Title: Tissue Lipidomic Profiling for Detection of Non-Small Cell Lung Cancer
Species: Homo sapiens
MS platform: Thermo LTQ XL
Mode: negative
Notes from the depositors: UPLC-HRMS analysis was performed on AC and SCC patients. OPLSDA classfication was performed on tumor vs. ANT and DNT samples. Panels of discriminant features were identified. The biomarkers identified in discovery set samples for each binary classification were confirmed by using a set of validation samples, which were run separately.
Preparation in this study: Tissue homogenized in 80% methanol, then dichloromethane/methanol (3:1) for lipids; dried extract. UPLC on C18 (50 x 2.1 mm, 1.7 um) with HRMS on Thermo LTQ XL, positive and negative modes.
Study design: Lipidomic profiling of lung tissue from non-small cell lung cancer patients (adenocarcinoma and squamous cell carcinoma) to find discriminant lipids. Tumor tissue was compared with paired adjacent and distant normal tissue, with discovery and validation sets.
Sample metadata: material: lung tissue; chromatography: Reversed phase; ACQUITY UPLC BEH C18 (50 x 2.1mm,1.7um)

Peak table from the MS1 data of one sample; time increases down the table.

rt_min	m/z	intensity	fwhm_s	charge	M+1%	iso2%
11.04	193.0347	5.4e4	6	-	-	-
11.04	275.0401	5.2e4	33	-	-	-
11.04	197.0823	4.6e4	64	-	-	-
11.08	117.0193	7.4e4	9	-	-	-
11.08	278.0395	5.4e4	27	-	-	-
11.10	714.5451	4.5e5	29	1	42	12
11.10	820.5836	2.1e5	27	1	56	19
11.10	817.6166	1.3e5	34	-	-	-
11.10	801.6302	7.3e4	22	-	-	-
11.10	233.1543	6.8e4	278	-	-	-
11.10	624.5583	5.5e4	20	-	-	-
11.12	868.6099	7.3e4	11	-	-	-
11.12	473.2830	4.8e4	47	-	-	-
11.12	158.0812	4.7e4	106	-	-	-
11.13	169.0861	5.7e4	166	-	-	-
11.15	926.6354	5.0e5	26	1	59	17
11.15	136.0392	5.0e4	47	-	-	-
11.15	221.0821	4.9e4	39	-	-	-
11.17	1086.6725	5.2e5	33	1	69	23
11.17	771.5747	2.5e5	56	-	-	-
11.19	800.6265	1.6e5	26	-	-	-
11.19	630.5517	8.1e4	42	-	-	-
11.19	142.0498	5.1e4	132	-	-	-
11.19	204.0297	4.9e4	88	-	-	-
11.21	818.6211	5.7e4	18	-	-	-
11.23	612.5580	5.2e5	23	1	46	11
11.23	680.5439	2.1e5	26	1	38	-
11.23	172.0143	5.5e4	16	-	-	-
11.25	629.5487	2.1e5	39	-	-	-
11.25	602.5306	1.1e5	25	1	39	34
11.25	772.5799	7.9e4	55	-	-	-
11.25	862.5564	4.7e4	20	-	-	-
11.27	852.6574	1.3e5	27	-	-	-
11.27	892.6061	6.3e4	85	-	-	-
11.27	362.7147	5.7e4	56	-	-	-
11.27	158.9776	5.1e4	26	-	-	-
11.27	144.9907	5.0e4	34	-	-	-
11.27	920.6461	4.9e4	16	-	-	-
11.27	188.0093	4.9e4	27	-	-	-
11.29	868.6465	2.0e5	21	-	-	-
11.29	748.5679	8.5e4	20	-	-	-
11.31	165.0400	4.7e4	14	-	-	-
11.35	869.6474	1.7e5	23	-	-	-
11.35	806.6461	1.2e5	21	-	-	-
11.35	117.0194	8.3e4	22	-	-	-
11.35	853.6621	7.6e4	28	-	-	-
11.35	1117.6671	5.4e4	12	-	-	-
11.35	764.5864	4.8e4	25	-	-	-
11.37	845.6018	7.6e4	18	-	-	-
11.39	770.5713	5.1e5	55	-	-	-
11.39	769.9527	7.8e4	31	2	104	-
11.39	189.0298	6.4e4	158	-	-	-
11.39	360.7150	5.7e4	50	-	-	-
11.41	805.6425	2.4e5	33	-	-	-
11.41	842.6260	8.4e4	11	-	-	-
11.41	870.6498	7.5e4	23	-	-	-
11.41	177.0400	4.6e4	49	-	-	-
11.43	244.0673	2.8e5	86	-	-	-
11.43	235.9258	7.0e4	26	-	-	-
11.43	224.0573	4.8e4	36	-	-	-
11.49	381.0846	9.0e4	31	-	-	-
11.49	190.0614	5.4e4	35	-	-	-
11.51	762.5674	4.9e4	13	-	-	-
11.53	180.0558	6.1e4	13	-	-	-
11.56	857.6746	3.8e5	35	1	51	16
11.56	207.0674	1.4e5	259	-	-	-
11.58	802.5759	1.7e5	21	-	-	-
11.58	820.6109	9.1e4	18	-	-	-
11.58	147.0302	7.8e4	33	-	-	-
11.58	829.5972	7.1e4	28	-	-	-
11.58	957.6302	5.8e4	28	-	-	-
11.60	866.5919	2.0e5	28	1	51	-
11.60	877.6936	1.4e5	27	-	-	-
11.60	664.5895	7.2e4	19	1	47	-
11.60	1042.6467	5.3e4	32	-	-	-
11.60	666.0605	4.7e4	14	-	-	-
11.62	625.5613	1.2e5	22	-	-	-
11.64	819.6540	7.9e4	22	-	-	-
11.66	641.5483	2.1e5	21	-	-	-
11.66	117.0195	9.1e4	13	-	-	-
11.66	782.5919	7.4e4	27	-	-	-
11.68	868.6082	3.3e5	31	1	55	-
11.68	803.5809	2.2e5	26	-	-	-
11.68	692.5455	1.7e5	24	1	54	-
11.68	714.6047	1.0e5	19	1	55	-
11.68	614.5294	9.8e4	18	-	-	-
11.68	221.1542	5.0e4	20	-	-	-
11.68	125.8988	4.9e4	20	-	-	-
11.68	123.0551	4.9e4	52	-	-	-
11.70	624.5581	2.7e5	21	-	-	-
11.70	960.6559	2.1e5	25	1	55	-
11.70	731.5957	6.4e4	25	-	-	-
11.70	179.0351	5.8e4	142	-	-	-
11.70	202.0616	4.9e4	8	-	-	-
11.72	797.5898	6.8e4	35	-	-	-
11.72	117.0191	6.5e4	12	-	-	-
11.72	699.5902	5.7e4	27	-	-	-
11.72	651.5021	5.6e4	28	-	-	-
11.72	775.9532	5.1e4	21	-	-	-
11.74	294.1792	7.9e4	94	-	-	-
